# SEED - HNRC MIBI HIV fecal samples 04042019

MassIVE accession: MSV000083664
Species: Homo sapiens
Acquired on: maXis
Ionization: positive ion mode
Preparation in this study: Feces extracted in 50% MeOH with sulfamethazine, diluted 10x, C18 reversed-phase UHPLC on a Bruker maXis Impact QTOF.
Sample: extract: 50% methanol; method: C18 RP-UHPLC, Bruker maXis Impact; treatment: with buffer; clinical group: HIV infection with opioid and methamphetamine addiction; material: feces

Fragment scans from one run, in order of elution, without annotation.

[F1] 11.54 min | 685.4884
327.2250,0.06
462.2686,0.09
617.5167,1.00
618.5218,0.42
619.5133,0.11
625.3942,0.08
669.4207,0.04
682.4775,0.50
682.9729,0.29
683.4786,0.24
683.5667,0.06
685.4788,0.88

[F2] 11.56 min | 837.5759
133.0877,0.01
177.1130,0.01
233.1935,0.02
234.1950,0.01
277.2180,0.01
278.2239,0.01
407.2076,0.01
451.2364,0.01
625.3951,0.01
669.4213,0.02
670.4304,0.01
713.4510,0.03
714.4527,0.01
757.4741,0.04
758.4839,0.01
801.5020,0.01
802.5080,0.01
802.5481,0.01
835.1017,0.02
835.5930,0.01
837.5740,1.00

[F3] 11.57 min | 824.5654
133.0889,0.01
233.1911,0.01
277.2193,0.01
451.2387,0.01
581.3695,0.01
625.3930,0.01
713.4521,0.01
757.4775,0.02
758.4710,0.01
759.4825,0.01
801.5108,0.02
802.5069,0.01
822.0299,0.01
822.0929,0.01
822.5334,0.01
822.6402,0.02
824.5663,1.00

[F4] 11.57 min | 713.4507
327.2267,0.03
474.3409,0.03
500.2998,0.02
643.5312,0.45
644.5334,0.23
645.5378,0.07
713.4500,1.00

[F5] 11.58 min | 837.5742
147.0816,0.01
233.1903,0.02
277.2177,0.02
407.2063,0.01
451.2333,0.01
495.2619,0.01
625.4022,0.02
669.4252,0.02
670.4262,0.01
713.4472,0.01
714.4493,0.01
757.4789,0.03
758.4738,0.01
801.4996,0.02
802.5211,0.01
803.0588,0.01
835.0984,0.01
835.5951,0.01
837.5746,1.00

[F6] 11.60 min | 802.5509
233.1899,0.01
277.2163,0.01
303.2386,0.01
407.2059,0.01
408.2075,0.01
451.2268,0.01
581.3671,0.01
625.3947,0.02
639.5580,0.01
643.5374,0.01
644.5292,0.01
669.4155,0.02
670.4330,0.01
671.4149,0.01
713.4399,0.03
714.4581,0.01
757.4803,0.02
758.4758,0.01
800.0720,0.02
800.5681,0.01
802.5527,1.00

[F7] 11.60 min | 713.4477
474.3374,0.02
500.3000,0.03
643.5300,0.45
644.5331,0.19
645.5397,0.03
713.4474,1.00

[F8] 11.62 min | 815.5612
133.0882,0.01
209.1201,0.01
233.1900,0.01
277.2177,0.02
278.2206,0.01
407.2093,0.01
451.2297,0.01
581.3707,0.01
625.3964,0.01
626.3978,0.01
669.4208,0.02
670.4252,0.01
713.4498,0.03
714.4524,0.01
715.4675,0.01
757.4727,0.02
758.4794,0.01
759.4797,0.01
780.5356,0.01
781.0345,0.01
801.5001,0.01
813.0809,0.01
813.5784,0.02
815.5613,1.00

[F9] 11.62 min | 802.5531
133.0885,0.01
165.0940,0.01
233.1910,0.01
277.2148,0.01
282.1870,0.01
407.2005,0.02
451.2317,0.01
452.2346,0.01
537.3478,0.01
581.3713,0.01
625.3983,0.01
626.4072,0.01
639.5663,0.01
643.5244,0.01
669.4216,0.02
670.4246,0.01
713.4468,0.02
714.4448,0.01
735.5329,0.01
757.4886,0.01
758.4711,0.01
759.4732,0.01
783.7775,0.01
800.0693,0.01
800.5749,0.01
802.5532,1.00

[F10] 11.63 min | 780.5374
131.0733,0.01
133.0886,0.01
147.0842,0.01
233.1954,0.01
277.2169,0.01
363.1802,0.01
407.2049,0.01
408.2173,0.01
451.2335,0.01
495.2630,0.02
566.3497,0.01
581.3671,0.01
582.3648,0.01
625.3948,0.02
626.3974,0.01
643.5317,0.04
644.5302,0.02
645.5477,0.01
646.5333,0.01
669.4200,0.04
670.4222,0.01
713.4468,0.03
714.4582,0.02
757.4767,0.01
758.4726,0.01
778.0585,0.02
778.5755,0.01
780.5399,1.00

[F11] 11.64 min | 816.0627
133.0864,0.01
233.1923,0.02
277.2178,0.01
407.2090,0.01
451.2333,0.01
495.2600,0.01
581.3707,0.01
625.3965,0.01
626.4013,0.01
669.4189,0.02
670.4268,0.01
713.4517,0.02
714.4435,0.01
757.4758,0.02
758.4779,0.01
780.5415,0.01
781.0410,0.01
801.5015,0.01
813.0861,0.01
813.5866,0.01
814.0883,0.01
816.0633,1.00

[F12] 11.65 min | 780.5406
233.1918,0.01
277.2170,0.02
407.2094,0.01
451.2321,0.01
581.3726,0.02
582.3705,0.01
617.5135,0.01
625.3967,0.02
626.3972,0.01
643.5348,0.01
644.5305,0.01
669.4220,0.02
670.4244,0.01
713.4504,0.03
714.4554,0.01
757.4785,0.01
758.4797,0.01
778.0011,0.01
778.0573,0.01
778.5638,0.01
780.5403,1.00

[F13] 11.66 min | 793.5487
133.0873,0.01
165.0932,0.01
233.1919,0.01
277.2200,0.01
363.1817,0.01
407.2051,0.01
451.2362,0.01
495.2585,0.01
581.3707,0.01
625.3979,0.02
669.4252,0.02
670.4278,0.01
713.4472,0.04
714.4593,0.01
757.4740,0.01
791.0759,0.02
791.5740,0.01
793.5486,1.00

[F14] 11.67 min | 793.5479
233.1911,0.01
277.2202,0.01
451.2317,0.01
495.2598,0.01
581.3712,0.01
625.3977,0.02
626.4041,0.01
669.4249,0.03
670.4244,0.01
713.4496,0.03
714.4483,0.01
757.4741,0.01
758.4788,0.01
791.0681,0.01
791.5700,0.01
793.5483,1.00

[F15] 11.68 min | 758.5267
133.0852,0.01
175.0955,0.01
233.1897,0.01
234.1932,0.01
277.2143,0.01
304.1953,0.01
363.1840,0.01
407.2122,0.01
451.2371,0.02
474.3175,0.01
495.2639,0.01
581.3755,0.02
625.3944,0.02
626.4006,0.02
669.4239,0.04
670.4335,0.02
693.5446,0.01
713.4506,0.03
714.4464,0.01
755.9927,0.01
756.5536,0.01
758.5255,1.00

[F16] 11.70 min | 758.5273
133.0880,0.01
233.1917,0.01
277.2179,0.01
363.1860,0.01
407.2032,0.01
495.2557,0.01
581.3678,0.01
625.3943,0.02
626.4055,0.01
669.4211,0.03
670.4279,0.01
713.4468,0.02
714.4541,0.01
756.5383,0.01
758.5253,1.00

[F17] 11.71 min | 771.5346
133.0843,0.01
233.1904,0.02
277.2173,0.02
363.1796,0.01
407.2063,0.01
451.2358,0.01
495.2549,0.01
537.3372,0.01
581.3702,0.01
582.3733,0.01
625.3935,0.03
626.3961,0.02
643.5319,0.02
644.5342,0.01
669.4219,0.04
670.4269,0.01
713.4448,0.02
714.4521,0.01
757.4786,0.01
769.5513,0.01
771.5349,1.00

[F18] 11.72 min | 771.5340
233.1912,0.01
277.2168,0.02
407.2039,0.01
451.2283,0.01
495.2621,0.01
581.3665,0.01
625.3970,0.03
626.3994,0.01
643.5336,0.01
669.4225,0.03
670.4268,0.02
713.4443,0.02
714.4510,0.01
757.4794,0.01
769.0562,0.01
769.5562,0.01
771.5336,1.00

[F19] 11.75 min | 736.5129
121.0630,0.01
165.0896,0.01
177.1166,0.01
193.1282,0.01
233.1927,0.01
277.2170,0.02
407.2134,0.01
451.2277,0.01
474.3492,0.01
495.2659,0.01
537.3386,0.01
581.3670,0.03
582.3787,0.01
625.3928,0.03
626.4025,0.01
669.4230,0.04
669.5438,0.01
670.4247,0.01
713.4329,0.01
714.4543,0.01
734.5516,0.01
736.5132,1.00

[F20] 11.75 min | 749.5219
87.0463,0.01
121.0674,0.01
133.0860,0.01
165.0900,0.01
233.1929,0.01
277.2177,0.01
317.2044,0.01
407.2105,0.01
451.2314,0.01
537.3425,0.01
581.3743,0.03
617.5106,0.01
625.3992,0.05
626.3976,0.01
669.4213,0.04
670.4128,0.01
671.4377,0.01
713.4490,0.01
714.4526,0.01
746.6037,0.01
747.0322,0.01
747.5535,0.01
749.5205,1.00

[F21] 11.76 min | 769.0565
133.0872,0.15
147.0839,0.23
165.0923,0.20
233.1930,0.53
277.2176,0.66
321.2451,0.15
363.1791,0.17
407.2061,0.25
451.2318,0.27
493.3123,0.17
495.2564,0.17
537.3426,0.37
581.3727,0.59
582.3751,0.18
625.3949,0.74
626.3927,0.22
643.5330,0.24
669.4207,1.00
670.4204,0.26
713.4488,0.89
714.4557,0.37
715.4597,0.14
737.0107,0.37
757.4709,0.44
758.4819,0.19
759.4766,0.15
767.0133,0.17
769.0535,0.20

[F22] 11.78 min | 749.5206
233.1899,0.02
277.2188,0.02
321.2434,0.01
407.2067,0.01
451.2370,0.01
495.2571,0.01
537.3408,0.01
581.3719,0.02
582.3757,0.01
625.3979,0.04
626.3942,0.01
669.4198,0.04
670.4193,0.01
671.4280,0.01
713.4446,0.01
747.0418,0.01
749.5206,1.00

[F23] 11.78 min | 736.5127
233.1910,0.01
277.2191,0.02
407.2054,0.01
408.2120,0.01
451.2306,0.01
474.3411,0.01
493.3193,0.01
495.2547,0.01
537.3364,0.01
581.3627,0.02
625.3962,0.03
626.3897,0.01
669.4179,0.02
670.4264,0.01
713.4457,0.02
714.4490,0.01
734.0411,0.01
734.5272,0.01
736.5134,1.00

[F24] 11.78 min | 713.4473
90.9769,0.02
233.1935,0.02
277.2182,0.02
474.3436,0.04
475.3544,0.01
537.3390,0.02
581.3766,0.02
625.3918,0.02
626.4092,0.02
643.5306,0.30
644.5302,0.10
645.5381,0.02
646.5344,0.01
713.4488,1.00

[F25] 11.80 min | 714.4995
121.0648,0.01
165.0912,0.01
233.1885,0.01
277.2207,0.02
407.2022,0.01
474.3445,0.03
475.3523,0.01
495.2614,0.01
537.3406,0.01
538.3383,0.01
545.5035,0.01
581.3627,0.04
582.3685,0.02
625.3431,0.01
625.3903,0.02
626.4012,0.01
643.5307,0.08
644.5330,0.04
645.5287,0.02
669.4276,0.02
712.5771,0.01
714.4973,1.00

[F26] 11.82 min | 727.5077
163.0782,0.01
165.0929,0.01
233.1860,0.01
277.2161,0.02
278.2216,0.01
407.2061,0.01
451.2357,0.01
537.3337,0.01
581.3707,0.04
582.3796,0.01
625.3878,0.05
626.3916,0.01
643.5260,0.02
644.5377,0.02
669.4247,0.02
670.4335,0.01
685.4354,0.02
686.4379,0.01
724.7453,0.01
724.9890,0.01
725.2454,0.01
725.4804,0.01
727.5057,1.00

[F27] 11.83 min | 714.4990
121.0672,0.01
233.1902,0.01
234.1951,0.01
277.2179,0.01
363.1753,0.01
407.2029,0.01
449.2902,0.01
451.2285,0.01
474.3421,0.03
475.3443,0.01
537.3403,0.03
538.3408,0.01
581.3697,0.02
582.3748,0.01
625.3898,0.03
626.3965,0.02
643.5329,0.03
644.5329,0.02
645.5281,0.01
669.4180,0.03
670.4220,0.01
714.4989,1.00

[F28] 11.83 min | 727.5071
133.0885,0.01
147.0815,0.01
233.1909,0.01
234.1954,0.01
277.2168,0.02
363.1769,0.01
407.2056,0.01
537.3374,0.01
538.3483,0.01
581.3695,0.03
582.3731,0.01
625.3948,0.04
626.4021,0.02
643.5238,0.01
644.5351,0.01
669.4221,0.02
670.4185,0.01
685.4333,0.01
713.4444,0.01
724.4929,0.01
724.7416,0.01
725.0028,0.01
725.5282,0.01
727.5060,1.00

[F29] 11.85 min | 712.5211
133.0863,0.13
233.1891,0.29
275.2419,0.13
277.2178,0.31
321.2391,0.11
363.1771,0.14
474.3398,0.57
475.3488,0.12
493.3156,0.23
495.2502,0.10
537.3453,0.27
538.3547,0.18
539.2840,0.10
581.3661,0.39
582.3619,0.10
625.3976,0.45
626.4017,0.36
643.5300,1.00
644.5342,0.50
645.5239,0.12
669.4200,0.60
670.4235,0.20
683.4872,0.11
712.5123,0.12

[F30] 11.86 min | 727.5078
233.1906,0.02
277.2183,0.01
407.2040,0.01
451.2300,0.01
537.3455,0.01
581.3690,0.03
582.3721,0.02
625.3912,0.03
626.3994,0.02
669.4215,0.02
670.4244,0.01
671.4471,0.01
727.5064,1.00

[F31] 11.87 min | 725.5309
133.0853,0.24
147.0793,0.18
191.1072,0.14
233.1906,0.86
234.1920,0.14
277.2199,0.47
278.2231,0.21
282.1793,0.17
407.2064,0.24
451.2345,0.21
493.3119,0.24
494.3201,0.13
537.3414,0.59
538.3489,0.16
581.3702,0.74
582.3752,0.26
625.3939,1.00
626.3932,0.37
643.5306,0.20
669.4230,0.90
670.4275,0.58
671.4340,0.15
671.9406,0.13
685.4340,0.23
713.4425,0.44
714.4496,0.23
715.4572,0.12
725.5265,0.22

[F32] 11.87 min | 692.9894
451.2344,0.01
463.3589,0.01
537.3365,0.03
538.3386,0.01
581.3662,0.02
582.3658,0.03
625.4020,0.04
627.3942,0.01
661.4621,0.01
690.0112,0.01
691.4733,0.01
692.9879,1.00

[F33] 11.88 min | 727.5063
147.0817,0.01
233.1912,0.01
277.2172,0.01
407.2033,0.01
451.2334,0.01
493.3149,0.01
537.3409,0.01
538.3471,0.01
581.3663,0.01
582.3743,0.01
625.3952,0.03
626.3978,0.01
669.4242,0.02
670.4234,0.01
685.4384,0.01
692.4861,0.01
713.4456,0.01
714.4457,0.01
725.5228,0.01
727.5063,1.00

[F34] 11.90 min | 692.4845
233.1908,0.02
277.2155,0.01
321.2400,0.01
493.3194,0.01
537.3464,0.02
581.3673,0.03
582.3774,0.02
625.3953,0.05
626.3978,0.02
669.4105,0.02
692.4854,1.00

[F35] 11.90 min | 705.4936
89.0614,0.01
149.0990,0.01
233.1917,0.01
277.2193,0.01
537.3464,0.02
538.3463,0.01
581.3652,0.03
582.3647,0.01
625.3898,0.03
626.4002,0.01
669.4268,0.01
703.5309,0.01
705.4933,1.00

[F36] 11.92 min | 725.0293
147.0789,0.25
233.1906,0.83
259.2095,0.24
277.2180,0.81
278.2198,0.31
301.2076,0.36
304.2000,0.31
407.2059,0.36
449.2864,0.56
451.2303,0.51
493.3193,0.67
537.3415,0.34
581.3662,0.72
582.3712,0.33
625.3900,0.89
626.3960,0.64
659.5001,0.28
659.5245,0.36
669.4258,0.87
670.4287,0.40
671.4367,0.36
671.9489,0.25
685.4373,0.45
692.4814,0.38
692.9833,0.38
693.4886,0.27
713.4453,1.00
714.4539,0.33

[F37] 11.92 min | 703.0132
175.0975,0.14
233.1895,0.40
277.2161,0.43
321.2430,0.08
355.0733,0.10
363.1789,0.26
407.2228,0.08
435.2679,0.16
449.2849,0.12
451.2396,0.17
462.2642,0.11
493.3145,0.20
537.3418,0.52
538.3414,0.25
581.3644,1.00
582.3763,0.48
625.3948,0.92
626.4001,0.33
627.4015,0.14
669.4210,0.38

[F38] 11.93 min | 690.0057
216.9230,0.29
233.1895,0.34
277.2169,1.00
404.2675,0.31
493.3191,0.42
495.2585,0.28
537.3392,0.35
538.3546,0.32
581.3668,0.88
582.3602,0.29
625.3964,0.79
626.3995,0.40
669.4119,0.64
670.4183,0.33
686.4032,0.26
686.4437,0.40

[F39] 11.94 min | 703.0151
133.0846,0.11
147.0818,0.20
149.0974,0.13
165.0921,0.12
166.0906,0.10
233.1909,0.58
277.2171,0.34
278.2172,0.13
375.2402,0.14
407.2091,0.20
451.2303,0.19
462.2675,0.11
493.3138,0.40
494.3160,0.14
495.2556,0.19
537.3406,0.70
538.3380,0.18
581.3658,0.82
582.3673,0.21
583.3746,0.16
625.3369,0.11
625.3939,1.00
626.3965,0.40
627.4094,0.14
649.9404,0.10
669.4221,0.40
670.4263,0.25
671.4271,0.12

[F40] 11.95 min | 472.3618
208.0482,0.05
209.0521,0.02
472.3632,1.00

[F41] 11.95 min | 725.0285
226.9511,0.32
233.1905,0.64
277.2162,0.29
301.2062,0.29
403.2578,0.50
405.2664,0.41
408.2171,0.29
449.2899,0.55
451.2324,0.24
462.2728,0.95
463.2695,0.62
493.3109,0.23
537.3450,0.27
581.3751,0.37
625.3961,0.62
626.3950,0.29
659.5030,0.52
669.4188,1.00
670.4238,0.35
685.4383,0.46
692.4722,0.32
692.9908,0.41
693.4844,0.26
713.4465,0.72
714.4697,0.23
722.4772,0.28

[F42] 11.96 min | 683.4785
316.1857,0.03
327.2293,0.04
493.3166,0.02
537.2588,0.02
581.3619,0.05
683.4786,1.00

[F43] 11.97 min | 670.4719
121.0686,0.01
177.1123,0.01
235.1346,0.01
493.3122,0.02
537.3366,0.03
581.3713,0.03
582.3712,0.02
625.3918,0.03
670.4693,1.00

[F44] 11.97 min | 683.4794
233.1919,0.01
327.2312,0.02
493.3125,0.01
494.3291,0.01
537.3447,0.03
581.3687,0.03
582.3789,0.02
625.3900,0.02
683.4793,1.00

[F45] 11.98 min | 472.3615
208.0446,0.02
472.3619,1.00

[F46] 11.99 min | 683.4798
90.9798,0.01
133.0908,0.01
233.1915,0.01
277.2156,0.01
403.2564,0.01
407.2074,0.01
493.3068,0.01
494.3227,0.01
537.3450,0.03
538.3519,0.01
581.3694,0.04
582.3732,0.01
625.4030,0.02
681.4474,0.01
681.5295,0.01
683.4777,1.00

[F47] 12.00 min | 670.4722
90.9743,0.01
233.1911,0.01
407.2042,0.01
488.3242,0.01
493.3147,0.02
494.3114,0.01
537.3409,0.02
538.3483,0.01
581.3700,0.02
625.3923,0.01
670.4707,1.00

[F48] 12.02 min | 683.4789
233.1862,0.01
277.2186,0.01
327.2298,0.01
403.2588,0.01
407.1992,0.01
493.3173,0.02
537.3409,0.02
538.3405,0.01
581.3650,0.02
582.3695,0.01
625.3926,0.02
626.3991,0.01
627.4089,0.01
683.4796,1.00

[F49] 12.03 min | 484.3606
222.0628,0.03
408.4596,0.09
484.3624,1.00

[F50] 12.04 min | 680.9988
216.9251,0.15
277.2181,0.38
407.2047,0.23
449.2913,0.26
493.3121,0.33
494.3078,0.15
537.3416,0.63
538.3463,0.29
581.3679,1.00
582.3710,0.34
625.3994,0.50
678.4091,0.19
678.4572,0.17

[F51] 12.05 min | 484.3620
408.4553,0.14
409.4578,0.09
481.2662,0.04
481.5179,0.03
484.3611,1.00

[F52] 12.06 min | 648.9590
216.9228,0.13
581.3569,0.09
646.5325,0.06
647.4344,0.14
648.9582,1.00

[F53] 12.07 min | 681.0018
90.9774,0.41
233.1900,1.00
449.2848,0.52
451.2310,0.30
493.3179,0.53
494.3180,0.30
537.3475,0.88
581.3679,0.79
625.3892,0.69
626.3956,0.40
669.4236,0.31
670.4278,0.36

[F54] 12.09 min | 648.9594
158.9640,0.05
216.9251,0.04
264.2697,0.05
537.3464,0.05
581.3756,0.06
646.5758,0.05
647.4410,0.06
648.9604,1.00
